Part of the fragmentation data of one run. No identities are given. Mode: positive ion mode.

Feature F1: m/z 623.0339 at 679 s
> 540.0115;100
> 623.0344;94
> 226.9526;28
> 393.9722;27
> 558.0222;18
> 90.9769;16
> 80.9473;15
> 133.9746;15
> 158.9638;14
> 295.1480;14
> 218.9247;13
> 475.9839;13
> 477.9818;13
> 478.9946;12
> 621.4187;12
> 293.1768;11
> 455.9766;11
> 534.3843;11

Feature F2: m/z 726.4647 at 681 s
> 685.4373;100
> 686.4390;45
> 687.4382;12

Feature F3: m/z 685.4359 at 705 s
> 685.4338;100
> 226.9485;12
> 158.9633;3
> 90.9741;3
> 216.9226;3
> 220.1432;3
> 241.0120;2
> 267.1275;2
> 471.2245;2

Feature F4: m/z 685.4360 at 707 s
> 685.4345;100
> 226.9491;9
> 158.9641;7
> 156.9863;4
> 90.9763;3
> 309.1322;3

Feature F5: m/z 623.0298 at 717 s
> 540.0058;100
> 623.0330;72
> 226.9525;36
> 477.9872;29
> 558.0134;29
> 158.9610;18
> 621.3983;15
> 393.9688;14
> 475.9925;14
> 90.9753;12
> 455.9936;11
> 281.1176;11
> 349.9636;11
> 204.9728;11
> 269.9369;11
> 218.9149;10
> 206.8922;10
> 181.0820;10
> 333.1650;10
> 619.4331;10
> 80.9474;9

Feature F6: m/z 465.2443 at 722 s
> 90.9752;100
> 158.9632;44
> 226.9499;18
> 465.2456;14
> 80.9443;9
> 463.2280;8
> 64.9755;8
> 177.0889;6
> 295.1487;6
> 123.0406;5
> 235.1288;5
> 237.1076;5
> 179.0688;5
> 191.0290;5
> 463.2704;5
> 132.9855;5
> 253.1151;4
> 181.0834;4
> 349.2001;4
> 193.0831;4
> 200.9545;4
> 107.9654;4
> 463.1904;4
> 103.0110;4
> 403.1940;3
> 407.1978;3
> 329.1681;3
> 305.1383;3

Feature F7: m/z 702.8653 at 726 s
> 226.9505;100
> 158.9637;19
> 362.9240;13
> 200.9526;10
> 294.9369;9
> 430.9136;8
> 90.9760;6
> 336.9170;4

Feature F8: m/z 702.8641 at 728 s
> 226.9504;100
> 362.9256;26
> 158.9627;17
> 430.9134;11
> 90.9753;6
> 294.9373;6

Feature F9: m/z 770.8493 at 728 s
> 226.9504;100
> 362.9254;39
> 430.9127;26
> 158.9623;12
> 294.9373;9
> 498.8978;5
> 363.9284;4
> 90.9753;3

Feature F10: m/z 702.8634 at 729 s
> 226.9502;100
> 362.9249;22
> 430.9117;14
> 158.9629;11
> 294.9377;8
> 90.9747;7

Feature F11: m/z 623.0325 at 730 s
> 623.0309;100
> 540.0065;76
> 477.9902;28
> 558.0182;26
> 393.9726;21
> 475.9936;16
> 541.0064;15
> 455.9859;13
> 415.9745;11
> 413.9778;10
> 280.8979;8
> 351.9618;8
> 236.9066;5
> 226.9509;5
> 200.9501;5
> 269.9349;5
> 331.9504;4
> 478.9808;4
> 267.9417;4
> 559.0154;4
> 542.0052;4
> 292.9193;4
> 282.8887;4

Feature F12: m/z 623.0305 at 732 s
> 623.0312;100
> 540.0048;92
> 477.9884;31
> 558.0116;25
> 475.9916;13
> 455.9845;12
> 393.9706;12
> 541.0120;11
> 331.9537;10
> 413.9764;9
> 415.9739;7
> 559.0151;6
> 478.9812;4
> 123.9961;4
> 353.9581;4

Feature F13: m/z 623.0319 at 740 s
> 540.0062;100
> 623.0311;88
> 477.9894;34
> 558.0178;33
> 393.9703;16
> 475.9955;13
> 455.9862;13
> 541.0070;12
> 415.9728;10
> 413.9738;9
> 351.9583;7
> 331.9549;7
> 457.9862;5
> 333.9485;4
> 559.0188;4
> 478.9899;4
> 289.9403;4
> 269.9353;4

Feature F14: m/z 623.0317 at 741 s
> 623.0318;100
> 540.0065;73
> 477.9894;32
> 558.0154;28
> 475.9919;18
> 393.9691;16
> 455.9879;15
> 415.9709;11
> 541.0081;11
> 331.9528;8
> 413.9775;7
> 457.9833;6
> 351.9601;5
> 289.9402;5

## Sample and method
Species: Homo sapiens
Acquired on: maXis
Preparation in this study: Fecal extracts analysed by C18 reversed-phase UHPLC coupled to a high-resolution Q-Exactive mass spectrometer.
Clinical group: ulcerative colitis
Material: feces
Project: IBD Severity Part 2 Human Samples
